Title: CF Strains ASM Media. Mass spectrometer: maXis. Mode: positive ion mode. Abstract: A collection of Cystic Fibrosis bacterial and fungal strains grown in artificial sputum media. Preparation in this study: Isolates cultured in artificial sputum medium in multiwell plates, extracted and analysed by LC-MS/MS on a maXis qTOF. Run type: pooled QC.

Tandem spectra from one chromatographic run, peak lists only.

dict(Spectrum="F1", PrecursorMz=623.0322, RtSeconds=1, Mz=np.array([125.991, 248.975, 269.939, 290.001, 331.953, 351.962, 352.949, 393.972, 394.971, 413.977, 415.968, 455.990, 457.988, 475.995, 477.985, 478.985, 519.996, 540.006, 541.009, 558.016, 559.009, 623.030]), intensity=np.array([7, 8, 6, 6, 16, 13, 15, 22, 8, 17, 15, 14, 11, 19, 43, 14, 7, 100, 22, 37, 12, 83]))

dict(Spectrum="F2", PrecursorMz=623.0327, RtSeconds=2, Mz=np.array([186.965, 205.965, 269.936, 270.981, 289.947, 331.957, 333.950, 352.945, 354.950, 393.974, 395.958, 413.978, 415.973, 455.988, 475.993, 477.992, 478.992, 540.006, 540.079, 541.004, 558.018, 623.033]), intensity=np.array([8, 6, 7, 10, 10, 15, 6, 7, 6, 22, 9, 18, 15, 15, 24, 45, 8, 100, 9, 15, 26, 74]))

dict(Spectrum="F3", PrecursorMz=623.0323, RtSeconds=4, Mz=np.array([248.931, 267.939, 289.948, 331.951, 332.938, 349.964, 351.961, 354.943, 393.977, 413.979, 415.974, 455.988, 456.994, 457.989, 475.993, 477.986, 493.998, 540.006, 541.010, 558.020, 559.024, 623.034]), intensity=np.array([14, 8, 10, 18, 12, 8, 13, 8, 15, 19, 16, 16, 9, 14, 18, 58, 9, 94, 20, 23, 10, 100]))

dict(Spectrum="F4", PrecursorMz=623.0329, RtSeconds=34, Mz=np.array([269.936, 331.952, 349.957, 351.959, 371.970, 391.970, 393.966, 395.969, 411.985, 413.975, 415.972, 455.994, 457.978, 475.994, 476.994, 477.989, 478.104, 478.991, 540.008, 541.012, 558.014, 623.030]), intensity=np.array([8, 16, 8, 15, 8, 8, 28, 8, 8, 12, 17, 17, 17, 27, 12, 48, 8, 9, 100, 9, 28, 96]))

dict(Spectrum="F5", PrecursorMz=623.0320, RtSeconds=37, Mz=np.array([99.996, 168.005, 289.946, 290.007, 291.931, 333.943, 351.958, 353.950, 371.963, 373.962, 393.971, 395.967, 413.975, 415.969, 455.987, 457.984, 475.990, 477.988, 540.005, 541.011, 558.015, 623.029]), intensity=np.array([10, 9, 9, 8, 8, 8, 9, 10, 7, 8, 15, 7, 8, 15, 24, 8, 22, 68, 75, 10, 25, 100]))

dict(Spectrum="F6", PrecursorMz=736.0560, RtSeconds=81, Mz=np.array([115.038, 167.053, 352.023, 368.724, 421.945, 484.931, 486.920, 496.321, 510.872, 520.814, 588.844, 602.677, 609.950, 619.042, 626.020, 638.189, 643.559, 644.008, 645.009, 646.028, 647.994, 698.800]), intensity=np.array([22, 8, 13, 9, 9, 12, 10, 11, 12, 7, 8, 8, 8, 9, 7, 7, 12, 100, 13, 11, 10, 9]))

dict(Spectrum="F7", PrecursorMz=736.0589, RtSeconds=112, Mz=np.array([107.969, 112.037, 115.034, 348.994, 483.855, 509.432, 548.440, 549.102, 551.769, 556.777, 588.796, 610.972, 626.518, 643.911, 644.012, 645.012, 662.046]), intensity=np.array([13, 12, 37, 13, 8, 10, 5, 8, 6, 14, 8, 6, 9, 9, 100, 18, 7]))

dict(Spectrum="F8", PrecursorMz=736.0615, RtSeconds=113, Mz=np.array([113.110, 115.036, 131.001, 325.119, 388.903, 442.889, 460.761, 538.841, 567.792, 569.076, 572.853, 582.038, 593.639, 602.999, 613.569, 616.068, 622.025, 624.743, 644.006, 645.004, 646.016, 648.779]), intensity=np.array([15, 57, 13, 12, 12, 12, 13, 10, 10, 9, 11, 9, 15, 9, 8, 10, 14, 10, 100, 24, 11, 9]))

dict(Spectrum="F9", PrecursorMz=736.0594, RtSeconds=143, Mz=np.array([115.036, 120.989, 173.046, 404.934, 435.888, 448.807, 503.816, 505.848, 508.727, 512.770, 524.909, 534.756, 540.823, 548.882, 552.825, 552.955, 572.834, 587.831, 622.013, 644.011, 645.017, 646.021]), intensity=np.array([19, 13, 11, 16, 8, 8, 13, 13, 9, 11, 8, 11, 13, 8, 9, 8, 8, 12, 14, 100, 20, 10]))

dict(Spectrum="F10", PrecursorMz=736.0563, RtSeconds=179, Mz=np.array([121.041, 304.264, 377.019, 410.952, 458.715, 513.882, 520.868, 534.811, 564.769, 565.851, 603.028, 608.787, 622.034, 644.009, 644.073, 644.118, 644.875, 645.018, 646.011, 648.150, 692.769, 728.784]), intensity=np.array([7, 11, 15, 8, 13, 11, 7, 9, 12, 9, 7, 8, 11, 100, 12, 9, 14, 14, 8, 8, 8, 10]))

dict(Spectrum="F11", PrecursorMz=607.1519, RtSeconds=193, Mz=np.array([53.049, 110.072, 142.173, 156.010, 184.007, 187.034, 301.073, 302.076, 303.072, 323.057, 327.177, 335.046, 341.071, 345.073, 353.049, 371.066, 371.999, 381.041, 418.047, 451.992, 595.116, 595.171]), intensity=np.array([8, 10, 8, 7, 8, 8, 100, 25, 14, 8, 9, 10, 8, 7, 8, 13, 8, 8, 8, 9, 10, 9]))

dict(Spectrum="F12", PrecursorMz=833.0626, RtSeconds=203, Mz=np.array([293.014, 294.015, 295.011, 296.011, 311.027, 708.990]), intensity=np.array([100, 16, 11, 3, 3, 3]))

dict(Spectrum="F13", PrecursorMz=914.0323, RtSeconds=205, Mz=np.array([118.146, 119.101, 146.142, 195.098, 293.014, 293.133, 294.017, 295.011, 296.892, 311.029, 370.972, 385.235, 476.038, 505.066, 549.987, 550.150, 560.804, 614.934, 644.010, 729.058, 752.817, 878.090]), intensity=np.array([9, 15, 12, 10, 100, 9, 21, 9, 11, 10, 11, 10, 12, 12, 13, 9, 10, 10, 10, 10, 11, 12]))

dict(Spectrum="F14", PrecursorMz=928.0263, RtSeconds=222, Mz=np.array([84.939, 124.047, 185.956, 215.937, 236.061, 307.003, 307.058, 308.014, 309.004, 312.074, 328.980, 356.874, 440.933, 565.970, 591.979, 608.979, 624.993, 644.009, 645.001, 701.842, 784.895, 923.210]), intensity=np.array([10, 8, 8, 8, 10, 100, 13, 17, 73, 9, 8, 9, 9, 8, 9, 8, 11, 23, 8, 10, 9, 8]))

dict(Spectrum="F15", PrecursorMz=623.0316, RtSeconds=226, Mz=np.array([226.975, 248.992, 270.985, 331.948, 333.107, 351.961, 354.944, 393.967, 413.975, 415.977, 416.958, 433.988, 457.982, 475.992, 477.989, 478.994, 498.973, 540.006, 541.011, 558.020, 566.660, 623.031]), intensity=np.array([12, 8, 12, 17, 8, 12, 11, 24, 13, 17, 10, 8, 8, 33, 50, 16, 10, 97, 19, 28, 8, 100]))

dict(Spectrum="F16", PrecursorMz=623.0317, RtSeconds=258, Mz=np.array([110.057, 156.010, 156.079, 245.102, 271.928, 311.081, 311.121, 312.084, 313.080, 333.062, 353.959, 354.014, 393.971, 411.980, 455.986, 476.001, 477.992, 540.007, 541.011, 558.018, 559.014, 623.031]), intensity=np.array([3, 6, 8, 3, 3, 100, 4, 15, 8, 4, 3, 3, 5, 3, 4, 4, 7, 21, 4, 10, 4, 27]))

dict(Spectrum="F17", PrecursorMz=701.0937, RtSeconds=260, Mz=np.array([66.913, 82.067, 108.041, 130.133, 311.085, 333.062, 333.154, 334.062, 335.061, 355.043, 356.045, 357.040, 359.051, 385.040, 387.039, 391.021, 393.225, 533.997, 644.007, 659.107, 666.112, 681.065]), intensity=np.array([2, 2, 3, 2, 3, 39, 3, 15, 4, 100, 19, 6, 2, 2, 2, 3, 2, 2, 2, 2, 2, 3]))

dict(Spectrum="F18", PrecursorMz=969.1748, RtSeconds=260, Mz=np.array([311.078, 312.083, 333.061, 335.054, 336.059, 349.037, 355.043, 356.044, 367.222, 385.050, 504.056, 514.067, 536.043, 599.002, 658.352, 659.101, 659.213, 660.097, 661.105, 662.035, 662.101, 676.894]), intensity=np.array([36, 11, 48, 10, 11, 10, 46, 16, 12, 12, 11, 10, 10, 16, 10, 100, 11, 31, 32, 10, 10, 9]))

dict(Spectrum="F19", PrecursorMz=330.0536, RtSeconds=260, Mz=np.array([60.041, 93.060, 95.001, 113.100, 150.827, 156.009, 156.079, 171.005, 177.052, 194.024, 226.039, 240.004, 301.065, 303.041, 311.078, 312.105, 314.215]), intensity=np.array([26, 92, 40, 54, 48, 48, 61, 73, 20, 26, 39, 100, 20, 38, 34, 29, 34]))

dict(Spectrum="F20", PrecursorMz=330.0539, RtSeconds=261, Mz=np.array([122.012, 145.048, 153.022, 153.054, 156.074, 175.037, 177.017, 217.115, 234.120, 263.173, 303.082, 311.101, 320.722]), intensity=np.array([84, 92, 100, 84, 79, 84, 67, 81, 54, 68, 48, 41, 56]))

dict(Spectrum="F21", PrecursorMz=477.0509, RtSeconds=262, Mz=np.array([159.071, 186.998, 237.140, 250.071, 259.971, 293.024, 309.176, 328.201, 333.071, 334.006, 349.029, 367.042, 368.042, 369.034, 370.065, 385.047, 385.095, 386.049, 387.050, 390.048, 403.019, 441.070]), intensity=np.array([12, 9, 10, 12, 11, 10, 10, 10, 18, 11, 37, 14, 15, 10, 11, 100, 15, 35, 11, 13, 11, 10]))

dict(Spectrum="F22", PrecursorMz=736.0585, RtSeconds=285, Mz=np.array([86.095, 115.036, 151.010, 164.015, 169.022, 184.076, 320.882, 370.027, 378.882, 396.842, 418.790, 496.813, 520.746, 560.883, 627.727, 642.077, 644.008, 644.863, 645.012, 646.022, 685.397, 696.915]), intensity=np.array([11, 55, 13, 11, 10, 14, 11, 13, 12, 12, 12, 11, 10, 12, 15, 13, 100, 16, 36, 13, 12, 12]))

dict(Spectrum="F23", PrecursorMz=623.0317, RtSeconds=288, Mz=np.array([168.003, 269.940, 287.951, 291.935, 311.982, 329.953, 331.951, 349.961, 351.959, 353.996, 354.938, 393.971, 413.976, 415.970, 455.986, 475.998, 477.989, 540.004, 541.010, 558.019, 602.020, 623.035]), intensity=np.array([8, 12, 13, 8, 7, 7, 12, 7, 11, 11, 11, 20, 16, 16, 9, 14, 45, 79, 19, 27, 7, 100]))

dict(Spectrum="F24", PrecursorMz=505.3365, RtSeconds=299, Mz=np.array([112.077, 115.036, 190.955, 193.997, 218.030, 233.160, 234.135, 272.110, 277.958, 278.191, 279.190, 302.886, 340.854, 358.957, 360.009, 362.983, 371.183, 383.228, 386.985, 413.268, 415.275, 505.335]), intensity=np.array([7, 10, 8, 9, 7, 10, 8, 10, 11, 21, 13, 8, 10, 10, 9, 8, 10, 7, 8, 10, 8, 100]))

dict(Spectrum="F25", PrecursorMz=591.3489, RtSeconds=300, Mz=np.array([91.054, 105.072, 117.069, 189.075, 193.828, 223.022, 233.134, 234.133, 235.158, 278.190, 279.193, 280.199]), intensity=np.array([4, 2, 4, 2, 2, 2, 22, 5, 3, 100, 27, 5]))

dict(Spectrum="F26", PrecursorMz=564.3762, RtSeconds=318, Mz=np.array([100.945, 131.003, 175.998, 176.986, 188.958, 250.181, 254.805, 281.139, 323.133, 336.019, 342.894, 348.003, 348.950, 357.212, 359.029, 383.843, 387.998, 413.918, 415.316, 493.942, 526.268, 564.377]), intensity=np.array([14, 23, 18, 20, 24, 19, 17, 23, 20, 16, 19, 20, 27, 23, 14, 20, 24, 34, 19, 22, 21, 100]))

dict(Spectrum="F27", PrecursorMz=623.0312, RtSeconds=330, Mz=np.array([87.996, 182.970, 289.945, 291.937, 308.938, 316.942, 322.106, 323.105, 324.103, 351.955, 373.963, 393.975, 413.986, 415.973, 455.987, 457.973, 475.993, 477.990, 540.006, 558.018, 621.405, 623.036]), intensity=np.array([3, 3, 4, 4, 4, 4, 100, 19, 3, 3, 4, 7, 3, 4, 12, 4, 5, 16, 40, 20, 3, 40]))

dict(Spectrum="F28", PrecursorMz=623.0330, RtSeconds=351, Mz=np.array([289.941, 291.943, 292.919, 309.954, 329.973, 331.955, 349.965, 351.962, 353.956, 393.975, 413.975, 415.968, 455.983, 457.987, 475.992, 476.989, 477.088, 477.989, 540.007, 558.018, 619.408, 623.033]), intensity=np.array([15, 9, 15, 12, 11, 22, 10, 27, 18, 20, 25, 33, 18, 11, 20, 10, 10, 32, 78, 47, 10, 100]))

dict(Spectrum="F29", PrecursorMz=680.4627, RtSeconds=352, Mz=np.array([115.034, 116.853, 236.116, 265.119, 303.159, 326.828, 336.136, 412.889, 422.901, 424.907, 503.143, 505.871, 556.988, 572.030, 586.753, 590.085, 620.042, 622.031, 671.310, 674.626, 675.918, 680.463]), intensity=np.array([32, 20, 31, 34, 34, 34, 21, 30, 23, 27, 21, 22, 23, 23, 24, 20, 20, 100, 24, 24, 29, 85]))

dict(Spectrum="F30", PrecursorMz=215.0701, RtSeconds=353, Mz=np.array([82.981, 84.995, 90.904, 112.981, 129.065, 131.929, 139.966, 141.059, 153.049, 156.080, 165.981, 167.079, 183.217, 184.111, 185.116, 196.119, 197.121, 207.248, 212.107, 213.104]), intensity=np.array([10, 27, 13, 13, 15, 13, 10, 20, 17, 12, 12, 19, 10, 48, 15, 12, 14, 17, 100, 15]))

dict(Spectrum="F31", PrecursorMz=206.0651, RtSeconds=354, Mz=np.array([103.008, 115.036, 124.085, 127.898, 130.999, 141.073, 172.111, 184.113, 185.108, 186.116, 204.166]), intensity=np.array([24, 29, 25, 23, 12, 24, 20, 100, 40, 15, 26]))

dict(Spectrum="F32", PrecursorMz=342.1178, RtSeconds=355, Mz=np.array([130.997, 158.092, 178.969, 212.106, 240.097, 260.037, 268.096, 268.142, 269.099, 276.091, 286.109, 288.037, 292.102, 314.089, 319.140, 326.049, 328.102, 329.035, 330.030, 334.094, 335.084, 342.119]), intensity=np.array([4, 4, 5, 5, 4, 4, 100, 4, 22, 4, 4, 4, 5, 11, 4, 4, 8, 4, 4, 4, 4, 10]))

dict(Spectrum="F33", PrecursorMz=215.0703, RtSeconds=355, Mz=np.array([72.967, 82.986, 85.001, 103.010, 141.060, 152.060, 153.071, 154.067, 155.090, 156.079, 167.087, 172.041, 182.105, 183.110, 184.114, 185.117, 190.050, 200.111, 204.169, 212.108, 212.136, 213.111]), intensity=np.array([12, 15, 12, 17, 19, 13, 13, 15, 14, 12, 15, 18, 11, 18, 41, 14, 13, 11, 18, 100, 14, 32]))

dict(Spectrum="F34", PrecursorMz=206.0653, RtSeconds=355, Mz=np.array([82.980, 84.994, 105.068, 108.044, 116.042, 119.086, 122.069, 129.065, 137.095, 141.069, 154.064, 156.084, 157.084, 169.876, 173.094, 184.112, 185.122, 188.966, 196.124, 199.223]), intensity=np.array([31, 15, 19, 21, 22, 17, 23, 22, 19, 22, 16, 36, 20, 24, 13, 100, 23, 25, 22, 19]))

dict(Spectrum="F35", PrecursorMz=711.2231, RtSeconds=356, Mz=np.array([151.010, 178.916, 256.073, 268.095, 276.106, 279.017, 336.121, 337.125, 342.103, 372.111, 376.838, 398.092, 399.095, 404.036, 416.102, 416.264, 417.104, 418.109, 419.703, 439.118, 490.185, 711.220]), intensity=np.array([3, 3, 3, 8, 4, 3, 29, 20, 3, 4, 3, 100, 23, 5, 73, 3, 25, 8, 3, 7, 4, 9]))

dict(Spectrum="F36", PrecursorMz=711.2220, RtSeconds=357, Mz=np.array([87.059, 176.096, 230.886, 268.097, 336.120, 337.124, 387.767, 398.090, 398.367, 398.885, 399.090, 400.098, 401.111, 402.077, 416.101, 417.101, 417.168, 418.096, 419.117, 439.117, 668.244, 711.226]), intensity=np.array([4, 3, 3, 4, 12, 11, 4, 100, 3, 3, 18, 10, 3, 3, 63, 14, 5, 4, 3, 3, 3, 7]))

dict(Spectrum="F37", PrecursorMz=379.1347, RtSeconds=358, Mz=np.array([112.026, 243.116, 268.095, 268.131, 269.100, 305.079, 308.089, 308.121, 311.308, 314.084, 315.087, 319.095, 328.101, 329.105, 333.113, 333.742, 336.122, 336.209, 337.124, 342.119, 343.122, 371.095]), intensity=np.array([5, 5, 27, 5, 13, 6, 5, 5, 7, 15, 5, 18, 14, 5, 20, 5, 100, 5, 25, 16, 5, 6]))

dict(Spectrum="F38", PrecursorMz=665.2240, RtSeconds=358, Mz=np.array([207.002, 255.043, 270.931, 293.058, 321.948, 336.122, 337.123, 346.951, 352.096, 353.097, 354.095, 355.141, 368.721, 388.102, 433.079, 436.827, 448.079, 524.067, 524.472, 525.047, 541.044, 574.972]), intensity=np.array([8, 7, 8, 7, 7, 25, 28, 8, 100, 17, 19, 10, 10, 9, 8, 7, 9, 7, 7, 7, 7, 7]))

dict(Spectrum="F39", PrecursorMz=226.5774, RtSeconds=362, Mz=np.array([103.008, 115.031, 131.051, 142.966, 153.047, 172.952, 176.951, 179.061, 180.064, 181.073, 184.111, 184.136, 189.130, 197.077, 197.121, 199.074, 204.052, 206.225, 207.053, 210.131, 224.077, 225.063]), intensity=np.array([25, 15, 27, 21, 26, 22, 18, 100, 26, 30, 58, 20, 26, 17, 17, 17, 28, 19, 21, 25, 24, 22]))

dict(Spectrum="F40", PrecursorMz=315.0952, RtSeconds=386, Mz=np.array([149.060, 155.063, 188.972, 190.020, 192.989, 199.147, 207.034, 209.012, 223.064, 224.027, 224.092, 224.774, 225.043, 226.042, 227.033, 228.028, 240.943, 251.983, 268.096, 269.096, 283.039, 292.022]), intensity=np.array([17, 14, 12, 11, 11, 14, 47, 23, 12, 17, 12, 16, 100, 35, 22, 17, 14, 17, 17, 11, 13, 15]))

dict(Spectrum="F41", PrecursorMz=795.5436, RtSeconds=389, Mz=np.array([115.074, 138.053, 173.120, 226.922, 351.252, 466.995, 487.192, 541.780, 547.114, 572.886, 584.040, 633.688, 633.988, 660.053, 679.213, 704.034, 712.992, 748.982, 762.430, 769.786, 791.586, 795.545]), intensity=np.array([9, 11, 10, 7, 8, 9, 8, 10, 10, 7, 6, 11, 10, 12, 7, 8, 6, 8, 8, 6, 8, 100]))

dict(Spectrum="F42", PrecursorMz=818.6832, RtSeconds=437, Mz=np.array([87.979, 104.107, 151.010, 163.004, 184.074, 184.131, 185.073, 186.078, 264.264, 411.198, 425.181, 540.268, 565.531, 571.750, 654.254, 675.630, 728.930, 728.989, 739.081, 761.492, 797.139, 800.605]), intensity=np.array([11, 11, 9, 8, 100, 9, 10, 8, 8, 9, 10, 7, 8, 7, 7, 16, 7, 8, 7, 11, 9, 9]))

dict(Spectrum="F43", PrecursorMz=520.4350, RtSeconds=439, Mz=np.array([85.102, 120.000, 148.083, 163.029, 164.963, 175.900, 184.070, 192.847, 200.122, 206.985, 242.284, 243.288, 244.286, 245.032, 250.797, 259.158, 301.144, 326.224, 338.048, 341.074, 426.198, 451.937]), intensity=np.array([13, 7, 7, 8, 7, 6, 7, 7, 7, 9, 100, 28, 7, 8, 8, 6, 6, 7, 8, 10, 8, 8]))

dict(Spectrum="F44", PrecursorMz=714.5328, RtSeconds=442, Mz=np.array([84.983, 97.064, 97.104, 107.084, 121.101, 123.144, 131.013, 137.137, 184.071, 274.210, 282.270, 301.136, 301.165, 306.272, 311.251, 337.270, 391.067, 575.507, 576.505, 577.517, 577.583, 578.509]), intensity=np.array([13, 16, 13, 17, 13, 12, 12, 14, 26, 13, 13, 12, 15, 12, 17, 14, 12, 58, 17, 100, 14, 13]))

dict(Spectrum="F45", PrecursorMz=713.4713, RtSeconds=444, Mz=np.array([79.054, 83.088, 101.073, 121.104, 125.090, 151.149, 164.008, 203.131, 237.217, 280.269, 383.177, 443.127, 549.485, 550.495, 571.488, 573.483, 575.500, 576.502, 577.519, 577.597, 666.457, 669.429]), intensity=np.array([13, 12, 10, 21, 13, 10, 11, 11, 11, 10, 11, 11, 10, 11, 12, 12, 100, 24, 27, 11, 10, 12]))

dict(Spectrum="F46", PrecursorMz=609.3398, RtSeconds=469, Mz=np.array([104.107, 158.981, 176.872, 184.073, 227.069, 266.260, 293.209, 309.764, 313.273, 321.068, 348.293, 388.003, 406.320, 423.241, 425.395, 480.961, 485.895, 513.483, 550.995, 590.486, 605.409, 609.342]), intensity=np.array([6, 6, 8, 19, 9, 6, 9, 5, 6, 8, 10, 4, 6, 6, 5, 7, 4, 6, 4, 6, 7, 100]))

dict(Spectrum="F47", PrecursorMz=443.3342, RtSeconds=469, Mz=np.array([102.095, 104.103, 131.004, 132.034, 162.945, 185.079, 187.989, 255.724, 298.161, 301.166, 313.111, 323.223, 325.213, 327.666, 341.203, 349.221, 392.200, 410.248, 412.991, 441.305, 441.355, 443.334]), intensity=np.array([5, 6, 6, 3, 4, 8, 5, 4, 8, 8, 5, 6, 4, 7, 5, 3, 6, 5, 4, 5, 8, 100]))

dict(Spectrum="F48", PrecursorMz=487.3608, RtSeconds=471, Mz=np.array([96.078, 134.052, 212.104, 247.044, 249.839, 263.123, 292.301, 301.000, 311.246, 341.317, 343.222, 372.168, 387.126, 411.904, 425.149, 427.213, 429.320, 485.361, 487.362]), intensity=np.array([8, 7, 8, 7, 5, 7, 9, 11, 5, 7, 12, 6, 8, 5, 6, 8, 7, 6, 100]))

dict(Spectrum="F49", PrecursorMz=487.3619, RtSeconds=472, Mz=np.array([108.091, 222.951, 236.049, 261.153, 265.116, 287.700, 297.273, 322.137, 322.912, 325.837, 337.289, 351.282, 369.256, 374.204, 413.366, 437.210, 452.310, 485.324, 487.360]), intensity=np.array([16, 12, 9, 14, 8, 15, 12, 10, 12, 6, 10, 9, 13, 12, 14, 10, 6, 11, 100]))

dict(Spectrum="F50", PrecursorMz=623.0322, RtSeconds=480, Mz=np.array([125.993, 263.952, 289.945, 291.937, 331.953, 332.945, 340.256, 378.422, 391.971, 393.973, 395.963, 396.008, 413.975, 414.986, 415.974, 455.991, 475.993, 477.988, 540.005, 541.009, 558.022, 623.028]), intensity=np.array([10, 16, 15, 15, 17, 10, 10, 11, 27, 24, 12, 11, 19, 13, 27, 17, 28, 57, 100, 25, 14, 56]))

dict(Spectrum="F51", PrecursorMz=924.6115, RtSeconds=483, Mz=np.array([162.076, 184.072, 313.044, 337.280, 349.005, 353.300, 366.137, 505.348, 515.737, 577.243, 591.486, 591.531, 602.541, 611.041, 735.341, 754.351, 780.274, 810.603, 862.620, 922.012, 922.096, 923.011]), intensity=np.array([7, 9, 6, 6, 7, 6, 7, 8, 7, 9, 8, 11, 8, 7, 8, 7, 6, 9, 7, 100, 7, 20]))

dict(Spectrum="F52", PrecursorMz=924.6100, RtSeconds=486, Mz=np.array([198.153, 204.094, 253.968, 257.105, 261.169, 285.176, 303.145, 316.832, 370.991, 488.163, 492.379, 577.501, 583.848, 591.545, 592.535, 668.496, 766.519, 793.377, 793.898, 842.508, 922.014, 923.011]), intensity=np.array([9, 11, 9, 9, 8, 8, 8, 10, 9, 12, 10, 9, 9, 19, 11, 9, 8, 9, 10, 8, 100, 27]))

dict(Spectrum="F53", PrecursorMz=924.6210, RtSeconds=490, Mz=np.array([99.945, 278.944, 286.995, 301.145, 337.269, 341.306, 353.307, 439.419, 456.946, 565.956, 591.531, 592.555, 613.225, 639.039, 764.501, 767.588, 812.965, 920.694, 922.012, 922.170, 922.661, 923.019]), intensity=np.array([11, 11, 8, 9, 15, 10, 8, 10, 8, 9, 22, 11, 9, 9, 10, 9, 10, 9, 100, 10, 10, 22]))

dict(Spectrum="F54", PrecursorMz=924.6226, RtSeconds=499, Mz=np.array([162.076, 218.915, 335.080, 395.320, 407.185, 410.932, 519.269, 525.024, 591.524, 592.529, 597.516, 599.481, 617.540, 633.584, 649.372, 704.547, 808.573, 809.645, 866.741, 921.630, 922.012, 923.014]), intensity=np.array([36, 9, 12, 11, 13, 11, 9, 11, 21, 10, 9, 11, 11, 11, 14, 10, 11, 12, 10, 12, 100, 35]))

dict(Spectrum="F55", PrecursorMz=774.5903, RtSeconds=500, Mz=np.array([184.075, 185.083, 253.911, 264.279, 271.258, 296.102, 319.186, 349.109, 349.767, 381.230, 415.219, 432.125, 491.422, 603.531, 632.638, 633.583, 633.723, 675.622, 676.631, 754.612, 772.543, 772.591]), intensity=np.array([100, 13, 13, 14, 14, 13, 13, 11, 15, 13, 13, 15, 12, 11, 11, 13, 16, 18, 12, 11, 12, 11]))

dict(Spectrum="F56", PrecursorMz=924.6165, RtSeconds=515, Mz=np.array([120.967, 162.072, 220.128, 257.892, 260.162, 266.142, 314.279, 337.264, 350.097, 353.311, 582.877, 591.535, 592.534, 641.230, 726.566, 732.561, 810.598, 811.088, 825.663, 920.378, 922.007, 923.017]), intensity=np.array([9, 9, 7, 8, 11, 7, 12, 9, 8, 7, 8, 20, 13, 8, 7, 7, 8, 10, 7, 7, 100, 33]))

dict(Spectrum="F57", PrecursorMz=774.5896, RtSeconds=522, Mz=np.array([93.076, 135.115, 137.135, 177.002, 184.074, 192.988, 233.229, 252.269, 264.263, 265.174, 266.253, 290.251, 307.225, 309.027, 328.342, 361.073, 397.135, 592.589, 603.536, 633.563, 661.591, 772.615]), intensity=np.array([30, 20, 16, 17, 100, 16, 16, 16, 20, 18, 16, 21, 18, 18, 20, 16, 19, 16, 26, 21, 15, 20]))

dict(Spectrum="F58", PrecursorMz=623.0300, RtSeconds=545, Mz=np.array([125.992, 127.992, 230.934, 245.939, 252.270, 264.265, 264.976, 290.932, 316.935, 393.970, 415.976, 416.984, 455.989, 475.996, 477.984, 539.946, 540.006, 541.012, 558.014, 559.006, 606.538, 623.030]), intensity=np.array([14, 11, 11, 10, 13, 13, 12, 17, 11, 12, 11, 14, 15, 12, 22, 10, 59, 11, 24, 15, 11, 100]))

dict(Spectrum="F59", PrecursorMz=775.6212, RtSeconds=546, Mz=np.array([95.089, 110.101, 133.824, 153.123, 176.845, 179.110, 184.074, 184.114, 185.084, 264.268, 265.245, 282.277, 338.257, 341.243, 457.239, 562.560, 592.579, 604.534, 660.594, 681.567, 695.520, 775.627]), intensity=np.array([7, 6, 8, 7, 7, 6, 100, 9, 13, 7, 6, 8, 7, 6, 6, 6, 8, 9, 7, 6, 6, 10]))

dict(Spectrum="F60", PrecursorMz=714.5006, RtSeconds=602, Mz=np.array([77.039, 87.046, 94.924, 117.095, 175.132, 184.075, 200.122, 203.126, 229.144, 233.173, 261.168, 265.248, 319.212, 417.246, 515.328, 575.502, 576.506, 577.518, 577.634, 578.522, 603.399, 647.407]), intensity=np.array([6, 10, 8, 7, 10, 21, 6, 18, 11, 9, 18, 7, 7, 9, 6, 56, 13, 100, 6, 11, 7, 6]))

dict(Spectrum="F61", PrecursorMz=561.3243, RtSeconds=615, Mz=np.array([107.089, 213.150, 219.182, 252.269, 273.160, 281.291, 282.278, 299.312, 302.176, 309.322, 310.312, 327.340, 341.213, 439.414, 480.837, 488.407, 515.313, 516.330, 558.441, 559.381, 559.516, 561.322]), intensity=np.array([14, 15, 13, 12, 14, 25, 92, 23, 13, 30, 100, 25, 13, 15, 14, 14, 18, 21, 15, 53, 26, 80]))

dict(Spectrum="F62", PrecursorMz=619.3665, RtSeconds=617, Mz=np.array([264.266, 282.283, 287.944, 310.989, 328.990, 329.960, 333.949, 354.943, 393.969, 455.987, 463.996, 475.993, 477.995, 519.847, 540.008, 541.013, 558.021, 579.460, 589.586, 616.590, 617.551, 619.368]), intensity=np.array([31, 13, 18, 19, 13, 22, 16, 13, 25, 19, 14, 28, 30, 15, 100, 14, 53, 13, 13, 16, 15, 49]))

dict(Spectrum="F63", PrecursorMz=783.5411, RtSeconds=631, Mz=np.array([87.044, 184.072, 200.120, 203.131, 229.140, 233.173, 258.164, 261.166, 285.216, 287.682, 319.207, 604.532, 615.488, 617.513, 685.605, 721.466, 722.466, 724.494, 725.557, 726.586, 780.547, 781.560]), intensity=np.array([29, 100, 69, 47, 28, 22, 41, 24, 16, 16, 19, 15, 19, 16, 21, 16, 27, 20, 18, 17, 67, 58]))
